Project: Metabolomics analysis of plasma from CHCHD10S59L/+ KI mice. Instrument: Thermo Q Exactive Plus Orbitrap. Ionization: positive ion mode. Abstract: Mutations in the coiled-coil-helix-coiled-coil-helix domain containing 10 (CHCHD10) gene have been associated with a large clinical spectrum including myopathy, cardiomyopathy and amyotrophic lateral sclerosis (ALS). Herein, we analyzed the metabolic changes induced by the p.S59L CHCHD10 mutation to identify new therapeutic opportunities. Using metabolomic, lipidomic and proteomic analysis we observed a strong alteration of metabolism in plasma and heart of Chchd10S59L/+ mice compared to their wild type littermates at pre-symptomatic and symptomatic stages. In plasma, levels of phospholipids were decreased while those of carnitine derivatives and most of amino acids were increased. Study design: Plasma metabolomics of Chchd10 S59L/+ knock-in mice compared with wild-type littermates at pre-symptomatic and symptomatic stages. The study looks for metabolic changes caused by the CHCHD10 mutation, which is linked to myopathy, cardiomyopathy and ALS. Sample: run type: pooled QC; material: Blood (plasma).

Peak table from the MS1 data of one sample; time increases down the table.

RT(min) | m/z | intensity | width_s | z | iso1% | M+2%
1.47 | 795.239 | 1.5e6 | 4 | 1 | 62 | 13
1.48 | 265.165 | 9.8e5 | 8 | - | - | -
1.48 | 114.092 | 2.8e6 | 7 | 1 | 11 | -
1.48 | 106.037 | 9.9e5 | 6 | - | - | -
1.50 | 194.082 | 1.7e6 | 6 | - | - | -
1.51 | 88.076 | 1.3e6 | 34 | - | - | -
1.51 | 209.093 | 7.0e5 | 8 | - | - | -
1.51 | 217.192 | 5.0e5 | 5 | - | - | -
1.52 | 121.029 | 3.0e6 | 7 | - | - | -
1.52 | 72.045 | 1.4e6 | 7 | - | - | -
1.52 | 97.040 | 9.7e5 | 3 | - | - | -
1.53 | 100.076 | 2.2e6 | 9 | - | - | -
1.53 | 125.060 | 9.0e5 | 13 | - | - | -
1.53 | 251.103 | 1.8e6 | 9 | - | - | -
1.53 | 120.081 | 1.7e6 | 10 | - | - | -
1.53 | 196.061 | 7.0e5 | 8 | - | - | -
1.53 | 224.090 | 6.3e5 | 4 | - | - | -
1.54 | 74.097 | 1.3e6 | 29 | - | - | -
1.54 | 208.097 | 9.6e5 | 10 | - | - | -
1.54 | 239.103 | 6.5e5 | 11 | - | - | -
1.54 | 182.986 | 3.0e6 | 11 | - | - | -
1.54 | 207.123 | 8.3e5 | 3 | - | - | -
1.54 | 238.144 | 6.4e5 | 9 | - | - | -
1.54 | 242.101 | 6.2e5 | 5 | - | - | -
1.54 | 139.988 | 6.0e5 | 9 | - | - | -
1.54 | 131.071 | 5.9e5 | 5 | - | - | -
1.55 | 184.986 | 5.4e5 | 10 | - | - | -
1.55 | 76.040 | 1.0e6 | 9 | - | - | -
1.55 | 171.993 | 4.8e5 | 2 | - | - | -
1.56 | 130.967 | 9.3e5 | 3 | - | - | -
1.56 | 113.964 | 1.8e6 | 3 | - | - | -
1.56 | 169.978 | 1.7e6 | 3 | - | - | -
1.56 | 128.951 | 1.5e6 | 3 | - | - | -
1.56 | 195.077 | 1.3e6 | 6 | - | - | -
1.56 | 261.124 | 9.6e5 | 14 | - | - | -
1.56 | 223.989 | 9.4e5 | 6 | - | - | -
1.56 | 233.983 | 7.6e5 | 3 | - | - | -
1.56 | 275.009 | 7.1e5 | 3 | - | - | -
1.56 | 154.991 | 9.5e5 | 3 | - | - | -
1.56 | 131.930 | 9.1e5 | 3 | - | - | -
1.56 | 215.176 | 8.9e5 | 7 | - | - | -
1.57 | 160.097 | 2.4e6 | 7 | - | - | -
1.57 | 327.256 | 1.7e6 | 5 | - | - | -
1.57 | 172.957 | 1.5e6 | 3 | - | - | -
1.57 | 189.960 | 9.8e5 | 3 | - | - | -
1.57 | 421.206 | 6.7e5 | 3 | - | - | -
1.57 | 384.287 | 5.1e5 | 5 | - | - | -
1.57 | 290.212 | 1.6e6 | 5 | - | - | -
1.57 | 356.292 | 1.4e6 | 4 | 1 | 25 | -
1.57 | 185.101 | 6.9e5 | 8 | - | - | -
1.58 | 301.213 | 2.3e6 | 14 | 1 | 17 | -
1.58 | 256.155 | 9.9e5 | 6 | - | - | -
1.58 | 267.135 | 9.3e5 | 6 | - | - | -
1.58 | 386.302 | 7.4e5 | 5 | - | - | -
1.58 | 90.056 | 7.3e5 | 6 | - | - | -
1.58 | 383.303 | 6.8e5 | 3 | - | - | -
1.58 | 326.217 | 6.5e5 | 5 | - | - | -
1.58 | 246.134 | 3.1e6 | 4 | 1 | 12 | -
1.58 | 276.197 | 5.5e5 | 5 | - | - | -
1.58 | 372.287 | 5.0e5 | 6 | - | - | -
1.59 | 301.177 | 2.1e6 | 9 | 1 | 21 | -
1.59 | 335.197 | 2.1e6 | 6 | - | - | -
1.59 | 200.128 | 1.6e6 | 5 | - | - | -
1.59 | 313.213 | 1.2e6 | 11 | 1 | 26 | -
1.59 | 294.207 | 1.1e6 | 5 | - | - | -
1.59 | 181.061 | 8.0e5 | 5 | - | - | -
1.59 | 387.141 | 7.9e5 | 9 | - | - | -
1.59 | 309.192 | 6.9e5 | 5 | - | - | -
1.59 | 269.187 | 5.8e5 | 6 | - | - | -
1.59 | 252.160 | 5.6e5 | 9 | - | - | -
1.59 | 260.150 | 1.7e6 | 9 | - | - | -
1.59 | 239.140 | 1.4e6 | 7 | - | - | -
1.59 | 295.239 | 1.3e6 | 5 | - | - | -
1.59 | 247.108 | 1.3e6 | 11 | 1 | 19 | -
1.59 | 300.145 | 1.2e6 | 4 | - | - | -
1.59 | 397.271 | 9.8e5 | 5 | 1 | 30 | -
1.59 | 288.201 | 9.4e5 | 5 | - | - | -
1.59 | 149.101 | 7.5e5 | 25 | - | - | -
1.59 | 315.102 | 6.0e5 | 6 | - | - | -
1.59 | 247.166 | 5.0e5 | 6 | - | - | -
1.59 | 295.109 | 4.9e5 | 6 | - | - | -
1.60 | 270.171 | 9.2e5 | 7 | - | - | -
1.60 | 182.082 | 7.3e5 | 6 | - | - | -
1.60 | 258.134 | 6.9e5 | 10 | - | - | -
1.60 | 255.171 | 5.4e5 | 8 | - | - | -
1.60 | 386.138 | 3.4e6 | 17 | - | - | -
1.60 | 167.071 | 2.5e6 | 9 | - | - | -
1.60 | 224.129 | 2.5e6 | 5 | 1 | 18 | -
1.60 | 201.160 | 2.4e6 | 16 | - | - | -
1.60 | 337.213 | 1.4e6 | 8 | - | - | -
1.60 | 388.134 | 1.2e6 | 15 | - | - | -
1.60 | 225.113 | 1.2e6 | 6 | - | - | -
1.60 | 225.160 | 1.1e6 | 11 | - | - | -
1.60 | 170.082 | 1.1e6 | 7 | - | - | -
1.60 | 136.076 | 1.1e6 | 5 | - | - | -
1.60 | 322.202 | 9.3e5 | 5 | - | - | -
1.60 | 179.107 | 8.8e5 | 7 | - | - | -
1.60 | 189.091 | 8.3e5 | 6 | - | - | -
1.60 | 224.092 | 7.6e5 | 5 | - | - | -
1.60 | 349.177 | 5.6e5 | 5 | - | - | -
1.60 | 230.139 | 5.5e5 | 10 | - | - | -
1.60 | 309.218 | 2.8e6 | 7 | - | - | -
1.60 | 298.098 | 1.8e6 | 4 | 1 | 16 | -
1.60 | 86.061 | 1.6e6 | 17 | - | - | -
1.60 | 161.096 | 1.3e6 | 5 | - | - | -
1.60 | 175.087 | 1.3e6 | 15 | - | - | -
1.60 | 232.155 | 1.2e6 | 3 | - | - | -
1.60 | 151.116 | 1.0e6 | 12 | - | - | -
1.60 | 321.218 | 9.6e5 | 10 | - | - | -
1.60 | 240.124 | 7.1e5 | 15 | - | - | -
1.60 | 83.050 | 6.7e5 | 6 | - | - | -
1.60 | 232.118 | 6.6e5 | 5 | - | - | -
1.60 | 162.055 | 6.2e5 | 5 | - | - | -
1.60 | 313.240 | 5.1e5 | 4 | - | - | -
1.60 | 185.081 | 5.0e5 | 9 | - | - | -
1.60 | 178.087 | 5.0e5 | 6 | - | - | -
1.61 | 137.046 | 2.4e6 | 10 | - | - | -
1.61 | 347.125 | 2.1e6 | 15 | 1 | 21 | -
1.61 | 358.243 | 1.3e6 | 10 | - | - | -
1.61 | 207.102 | 1.2e6 | 5 | - | - | -
1.61 | 209.118 | 1.2e6 | 23 | - | - | -
1.61 | 174.055 | 1.2e6 | 8 | - | - | -
1.61 | 120.045 | 1.1e6 | 3 | - | - | -
1.61 | 240.160 | 9.7e5 | 6 | - | - | -
1.61 | 251.078 | 9.0e5 | 9 | - | - | -
1.61 | 436.162 | 9.0e5 | 9 | - | - | -
1.61 | 200.092 | 7.7e5 | 5 | - | - | -
1.61 | 225.088 | 7.2e5 | 5 | - | - | -
1.61 | 254.103 | 6.7e5 | 6 | - | - | -
1.61 | 136.062 | 6.6e5 | 12 | - | - | -
1.61 | 381.213 | 4.9e5 | 5 | - | - | -
1.61 | 219.077 | 4.9e5 | 5 | - | - | -
1.61 | 199.181 | 1.1e6 | 8 | - | - | -
1.61 | 251.150 | 8.0e5 | 5 | - | - | -
1.61 | 267.098 | 6.6e5 | 3 | - | - | -
1.61 | 311.198 | 6.4e5 | 9 | - | - | -
1.61 | 332.135 | 5.8e5 | 6 | - | - | -
1.61 | 228.098 | 5.8e5 | 4 | - | - | -
1.61 | 309.182 | 5.6e5 | 11 | - | - | -
1.61 | 359.255 | 5.3e5 | 13 | - | - | -
1.62 | 127.051 | 1.6e6 | 4 | - | - | -
1.63 | 245.077 | 1.3e6 | 9 | - | - | -
1.63 | 198.113 | 6.2e5 | 10 | - | - | -
1.63 | 355.224 | 2.9e6 | 11 | - | - | -
1.65 | 194.118 | 9.3e5 | 81 | - | - | -
1.65 | 351.192 | 7.5e5 | 9 | - | - | -
1.65 | 356.227 | 5.8e5 | 9 | - | - | -
1.66 | 192.069 | 1.1e6 | 5 | - | - | -
1.66 | 287.161 | 7.2e5 | 11 | - | - | -
1.67 | 147.081 | 7.3e5 | 10 | - | - | -
1.67 | 144.066 | 3.0e6 | 14 | - | - | -
1.67 | 210.113 | 2.5e6 | 6 | 1 | 12 | -
1.67 | 129.066 | 1.3e6 | 6 | - | - | -
1.67 | 193.086 | 6.9e5 | 7 | - | - | -
1.67 | 120.012 | 6.4e5 | 9 | - | - | -
1.67 | 176.038 | 6.2e5 | 6 | - | - | -
1.68 | 151.006 | 2.1e6 | 8 | - | - | -
1.68 | 223.027 | 6.7e5 | 7 | - | - | -
1.68 | 187.145 | 1.9e6 | 9 | 1 | 11 | -
1.68 | 208.065 | 9.1e5 | 5 | - | - | -
1.68 | 175.076 | 6.6e5 | 6 | - | - | -
1.68 | 211.097 | 5.2e5 | 6 | - | - | -
1.69 | 228.124 | 3.1e6 | 6 | 1 | 13 | -
1.69 | 147.077 | 7.8e5 | 9 | - | - | -
1.69 | 130.050 | 7.2e5 | 6 | - | - | -
1.69 | 76.040 | 2.7e6 | 4 | - | - | -
1.69 | 204.124 | 2.1e6 | 7 | 1 | 10 | -
1.69 | 114.056 | 1.8e6 | 5 | - | - | -
1.69 | 218.139 | 2.3e6 | 6 | - | - | -
1.69 | 147.085 | 5.4e5 | 20 | - | - | -
1.70 | 343.224 | 9.2e5 | 15 | - | - | -
1.70 | 132.066 | 8.1e5 | 6 | - | - | -
1.70 | 194.049 | 7.4e5 | 4 | - | - | -
1.72 | 259.108 | 2.2e6 | 7 | 1 | 17 | -
1.72 | 165.091 | 8.3e5 | 12 | - | - | -
1.72 | 168.066 | 5.0e5 | 14 | - | - | -
1.72 | 102.056 | 5.2e5 | 10 | - | - | -
1.73 | 97.065 | 3.6e6 | 8 | - | - | -
1.73 | 168.102 | 3.1e6 | 7 | 1 | 11 | -
1.73 | 151.076 | 2.9e6 | 7 | 1 | 12 | -
1.73 | 253.165 | 5.6e5 | 8 | - | - | -
1.73 | 449.216 | 5.1e5 | 6 | - | - | -
1.73 | 124.113 | 3.2e6 | 4 | - | - | -
1.73 | 280.264 | 1.8e6 | 1 | - | - | -
1.73 | 485.291 | 1.8e6 | 1 | - | - | -
1.73 | 294.244 | 8.0e5 | 1 | - | - | -
1.73 | 284.296 | 7.3e5 | 1 | - | - | -
1.73 | 369.353 | 7.3e5 | 1 | - | - | -
1.73 | 308.223 | 6.4e5 | 1 | - | - | -
1.73 | 324.265 | 5.5e5 | 1 | - | - | -
1.73 | 338.343 | 5.5e5 | 1 | - | - | -
1.74 | 216.124 | 6.4e5 | 9 | - | - | -
1.74 | 214.083 | 4.8e5 | 7 | - | - | -
1.74 | 188.075 | 6.0e5 | 7 | - | - | -
1.75 | 151.097 | 1.9e6 | 7 | 1 | 8 | -
1.76 | 157.086 | 1.5e6 | 8 | - | - | -
1.76 | 226.108 | 5.2e5 | 10 | - | - | -
1.76 | 116.046 | 2.7e6 | 9 | - | - | -
1.76 | 273.181 | 6.1e5 | 6 | - | - | -
1.77 | 153.041 | 2.9e6 | 9 | - | - | -
1.77 | 304.301 | 6.2e5 | 18 | - | - | -
1.77 | 273.145 | 1.9e6 | 6 | - | - | -
1.77 | 210.161 | 6.0e5 | 7 | - | - | -
1.78 | 187.116 | 1.3e6 | 7 | - | - | -
1.78 | 279.135 | 9.9e5 | 5 | 1 | 18 | -
1.78 | 140.107 | 7.3e5 | 10 | - | - | -
1.78 | 185.165 | 5.6e5 | 6 | - | - | -
1.80 | 126.055 | 8.8e5 | 5 | - | - | -
1.80 | 162.076 | 2.8e6 | 5 | 1 | 7 | -
1.80 | 266.114 | 1.9e6 | 5 | 1 | 14 | 9
1.80 | 223.053 | 7.8e5 | 5 | 1 | 14 | 33
1.80 | 650.184 | 5.1e5 | 3 | 1 | 49 | -
1.80 | 190.108 | 4.9e5 | 4 | - | - | -
1.81 | 214.108 | 4.9e5 | 18 | - | - | -
1.82 | 183.077 | 9.3e5 | 9 | - | - | -
1.82 | 402.133 | 6.6e5 | 14 | - | - | -
1.83 | 137.060 | 5.9e5 | 6 | - | - | -
1.85 | 326.379 | 8.0e5 | 3 | - | - | -
1.85 | 89.060 | 8.0e5 | 8 | - | - | -
1.86 | 286.177 | 9.4e5 | 12 | - | - | -
1.87 | 133.086 | 6.3e5 | 7 | - | - | -
1.87 | 93.045 | 7.7e5 | 6 | - | - | -
1.88 | 220.097 | 2.2e6 | 7 | 1 | 14 | -
1.88 | 320.138 | 5.8e5 | 12 | - | - | -
1.89 | 62.038 | 1.1e6 | 3 | - | - | -
1.89 | 173.067 | 1.4e6 | 10 | - | - | -
1.89 | 102.067 | 1.2e6 | 7 | - | - | -
1.89 | 130.062 | 9.3e5 | 10 | - | - | -
1.89 | 377.227 | 5.3e5 | 7 | - | - | -
1.91 | 230.139 | 8.3e5 | 5 | - | - | -
1.91 | 220.089 | 5.4e5 | 7 | - | - | -
1.92 | 62.044 | 1.8e6 | 8 | - | - | -
1.93 | 346.212 | 6.2e5 | 5 | - | - | -
1.93 | 259.166 | 1.7e6 | 5 | - | - | -
1.93 | 344.215 | 1.6e6 | 5 | - | - | -
1.93 | 417.222 | 1.3e6 | 6 | 1 | 24 | -
1.93 | 62.038 | 1.1e6 | 3 | - | - | -
1.93 | 378.165 | 8.1e5 | 5 | 1 | 27 | -
1.94 | 429.222 | 2.8e6 | 7 | - | - | -
1.95 | 325.249 | 3.0e6 | 1 | 1 | 19 | -
1.95 | 296.259 | 1.1e6 | 1 | - | - | -
1.95 | 311.234 | 6.8e5 | 1 | - | - | -
1.95 | 391.206 | 5.9e5 | 5 | - | - | -
1.95 | 124.113 | 1.5e6 | 1 | - | - | -
1.95 | 142.123 | 1.5e6 | 1 | - | - | -
1.95 | 430.225 | 8.8e5 | 6 | - | - | -
1.97 | 443.234 | 1.5e6 | 4 | 1 | 30 | -
1.97 | 255.098 | 1.4e6 | 5 | - | - | -
1.97 | 119.086 | 6.9e5 | 9 | - | - | -
1.97 | 236.092 | 1.2e6 | 6 | - | - | -
1.97 | 155.045 | 1.0e6 | 9 | - | - | -
1.98 | 719.061 | 5.1e5 | 21 | - | - | -
1.98 | 245.077 | 1.9e6 | 9 | 1 | 12 | -
1.98 | 170.039 | 1.2e6 | 10 | - | - | -
1.98 | 127.039 | 5.2e5 | 7 | - | - | -
1.99 | 363.211 | 1.2e6 | 4 | 1 | 21 | -
1.99 | 403.206 | 1.0e6 | 9 | - | - | -
1.99 | 204.087 | 6.2e5 | 6 | - | - | -
1.99 | 311.234 | 5.1e5 | 3 | - | - | -
2.00 | 97.029 | 7.8e5 | 7 | - | - | -
2.00 | 85.029 | 9.5e5 | 8 | - | - | -
2.01 | 446.055 | 3.6e6 | 20 | - | - | -
2.01 | 444.058 | 3.1e6 | 21 | - | - | -
2.01 | 713.070 | 2.6e6 | 20 | - | - | -
2.01 | 448.052 | 2.3e6 | 20 | - | - | -
2.01 | 499.058 | 2.3e6 | 19 | - | - | -
2.01 | 711.073 | 2.2e6 | 21 | - | - | -
2.01 | 501.055 | 2.0e6 | 16 | - | - | -
2.01 | 177.044 | 1.9e6 | 20 | - | - | -
2.01 | 497.061 | 1.9e6 | 20 | - | - | -
2.01 | 179.041 | 1.8e6 | 21 | - | - | -
2.01 | 285.048 | 1.5e6 | 16 | - | - | -
2.01 | 342.045 | 1.5e6 | 21 | - | - | -
2.01 | 391.055 | 1.3e6 | 20 | - | - | -
2.01 | 442.061 | 1.3e6 | 20 | - | - | -
2.01 | 393.052 | 1.2e6 | 21 | - | - | -
2.01 | 717.064 | 1.2e6 | 20 | - | - | -
2.01 | 709.076 | 1.1e6 | 20 | 1 | 17 | -
2.01 | 287.045 | 9.6e5 | 20 | - | - | -
2.01 | 283.051 | 9.4e5 | 17 | - | - | -
2.01 | 503.052 | 8.7e5 | 19 | - | - | -
2.01 | 395.049 | 6.8e5 | 19 | - | - | -
2.01 | 495.064 | 6.5e5 | 20 | - | - | -
2.01 | 179.046 | 5.4e5 | 9 | - | - | -
2.02 | 212.113 | 7.2e5 | 8 | - | - | -
2.02 | 145.050 | 8.4e5 | 8 | - | - | -
2.03 | 715.067 | 2.2e6 | 20 | - | - | -
2.03 | 552.061 | 6.2e5 | 7 | - | - | -
2.03 | 361.195 | 1.3e6 | 4 | 1 | 25 | -
2.03 | 181.038 | 6.4e5 | 20 | - | - | -
2.05 | 336.054 | 2.1e6 | 21 | - | - | -
2.05 | 285.084 | 1.1e6 | 12 | 1 | 16 | -
2.05 | 150.128 | 5.8e5 | 26 | - | - | -
2.05 | 530.342 | 8.7e5 | 21 | - | - | -
2.05 | 253.094 | 4.9e5 | 7 | - | - | -
2.05 | 431.238 | 1.8e6 | 5 | 1 | 28 | 5
2.05 | 270.120 | 4.9e5 | 6 | - | - | -
2.06 | 340.048 | 3.4e6 | 21 | - | - | -
2.06 | 450.049 | 9.0e5 | 21 | - | - | -
2.06 | 405.222 | 8.7e5 | 3 | 1 | 26 | -
2.06 | 414.338 | 6.0e5 | 4 | 1 | 31 | -
2.07 | 284.332 | 1.1e6 | 3 | 1 | 20 | -
2.07 | 390.338 | 7.1e5 | 5 | 1 | 38 | -
2.08 | 288.290 | 1.0e6 | 4 | - | - | -
2.08 | 139.039 | 8.4e5 | 6 | - | - | -
2.08 | 370.369 | 7.8e5 | 4 | 1 | 30 | -
2.08 | 447.232 | 2.1e6 | 4 | 1 | 28 | -
2.08 | 389.057 | 5.3e5 | 21 | - | - | -
2.09 | 130.159 | 1.4e6 | 3 | 1 | 13 | -
2.09 | 368.353 | 5.7e5 | 10 | - | - | -
2.09 | 121.029 | 5.0e5 | 7 | - | - | -
2.11 | 375.175 | 6.2e5 | 16 | 1 | 27 | -
2.11 | 324.062 | 4.9e5 | 3 | - | - | -
2.12 | 221.034 | 1.8e6 | 3 | - | - | -
2.12 | 387.175 | 7.5e5 | 17 | - | - | -
2.12 | 482.296 | 7.2e5 | 3 | 1 | 44 | -
2.12 | 464.284 | 2.3e6 | 3 | 1 | 31 | -
2.12 | 500.306 | 8.1e5 | 3 | 1 | 36 | -
2.12 | 279.138 | 6.8e5 | 3 | - | - | -
2.12 | 517.332 | 5.0e5 | 3 | 1 | 28 | -
2.13 | 126.022 | 8.2e5 | 5 | - | - | -
2.13 | 98.036 | 6.7e5 | 4 | - | - | -
2.13 | 301.119 | 1.6e6 | 3 | 1 | 25 | -
2.13 | 216.087 | 1.1e6 | 4 | - | - | -
2.14 | 97.065 | 2.4e6 | 8 | - | - | -
2.14 | 115.051 | 2.0e6 | 2 | - | - | -
2.14 | 259.129 | 1.9e6 | 4 | 1 | 14 | -
2.14 | 136.112 | 1.8e6 | 18 | - | - | -
2.14 | 204.069 | 1.7e6 | 3 | 1 | 10 | 9
2.14 | 180.102 | 1.7e6 | 4 | 1 | 13 | -
2.14 | 181.060 | 1.6e6 | 19 | - | - | -
2.14 | 216.124 | 1.5e6 | 4 | - | - | -
2.14 | 119.086 | 1.3e6 | 5 | - | - | -
2.14 | 163.076 | 1.2e6 | 3 | - | - | -
2.14 | 172.097 | 9.2e5 | 5 | - | - | -
2.14 | 138.043 | 8.9e5 | 3 | - | - | -
2.14 | 198.076 | 8.8e5 | 4 | - | - | -
2.14 | 126.128 | 8.1e5 | 3 | - | - | -
2.14 | 177.091 | 8.1e5 | 7 | - | - | -
2.14 | 188.092 | 6.7e5 | 5 | - | - | -
2.14 | 497.306 | 6.6e5 | 3 | - | - | -
2.14 | 130.062 | 6.2e5 | 3 | - | - | -
2.14 | 172.147 | 6.0e5 | 4 | - | - | -
2.14 | 204.124 | 5.4e5 | 18 | - | - | -
2.14 | 109.102 | 3.6e6 | 16 | - | - | -
2.14 | 150.055 | 1.6e6 | 7 | - | - | -
2.14 | 168.066 | 1.1e6 | 7 | - | - | -
2.14 | 118.066 | 1.0e6 | 9 | - | - | -
2.14 | 215.153 | 7.1e5 | 3 | - | - | -
2.14 | 304.105 | 6.7e5 | 4 | - | - | -
2.14 | 189.047 | 5.9e5 | 14 | - | - | -
2.14 | 430.128 | 2.7e6 | 5 | 1 | 22 | 34
2.14 | 188.129 | 2.0e6 | 1 | - | - | -
2.14 | 142.123 | 1.7e6 | 2 | - | - | -
2.14 | 124.113 | 1.4e6 | 1 | - | - | -
2.14 | 284.208 | 1.3e6 | 3 | - | - | -
2.14 | 153.091 | 1.2e6 | 4 | - | - | -
2.14 | 311.234 | 1.1e6 | 1 | - | - | -
2.14 | 296.259 | 1.0e6 | 1 | - | - | -
2.14 | 135.081 | 9.7e5 | 2 | - | - | -
2.14 | 152.107 | 8.3e5 | 4 | - | - | -
2.14 | 561.359 | 7.2e5 | 3 | 1 | 29 | -
2.14 | 271.093 | 6.4e5 | 2 | - | - | -
2.14 | 280.264 | 6.1e5 | 1 | - | - | -
2.14 | 67.055 | 5.8e5 | 13 | - | - | -
2.14 | 129.066 | 5.6e5 | 5 | - | - | -
2.14 | 91.055 | 4.8e5 | 4 | - | - | -
2.15 | 208.061 | 3.6e6 | 19 | - | - | -
2.15 | 151.062 | 1.3e6 | 3 | - | - | -
2.15 | 180.066 | 9.1e5 | 14 | - | - | -
2.15 | 133.086 | 7.5e5 | 5 | - | - | -
2.15 | 212.129 | 6.9e5 | 6 | - | - | -
2.15 | 208.134 | 5.1e5 | 17 | - | - | -
2.15 | 256.176 | 2.2e6 | 4 | 1 | 13 | -
2.15 | 206.074 | 1.2e6 | 18 | - | - | -
2.15 | 437.233 | 9.1e5 | 3 | - | - | -
2.15 | 223.989 | 7.4e5 | 16 | - | - | -
2.15 | 515.316 | 5.7e5 | 3 | - | - | -
2.16 | 336.229 | 7.0e5 | 5 | - | - | -
2.16 | 377.200 | 5.9e5 | 3 | - | - | -
2.16 | 306.122 | 5.8e5 | 4 | - | - | -
2.16 | 535.332 | 5.3e5 | 3 | - | - | -
2.16 | 357.239 | 5.0e5 | 14 | - | - | -
2.16 | 199.181 | 1.8e6 | 4 | 1 | 13 | -
2.16 | 367.271 | 1.3e6 | 11 | 1 | 22 | -
2.16 | 339.229 | 1.1e6 | 12 | - | - | -
2.16 | 166.087 | 1.0e6 | 17 | - | - | -
2.16 | 283.166 | 6.4e5 | 10 | - | - | -
2.16 | 273.181 | 6.4e5 | 5 | - | - | -
2.16 | 141.111 | 6.1e5 | 14 | - | - | -
2.17 | 151.062 | 8.8e5 | 4 | - | - | -
2.17 | 299.197 | 8.0e5 | 6 | - | - | -
2.17 | 185.165 | 6.3e5 | 12 | - | - | -
2.17 | 227.084 | 3.1e6 | 19 | - | - | -
2.17 | 183.113 | 2.0e6 | 14 | - | - | -
2.17 | 442.292 | 2.0e6 | 6 | 1 | 25 | -
2.17 | 123.081 | 1.2e6 | 12 | - | - | -
2.17 | 245.150 | 8.9e5 | 5 | - | - | -
2.17 | 165.011 | 5.4e5 | 9 | - | - | -
2.18 | 177.132 | 6.4e5 | 7 | - | - | -
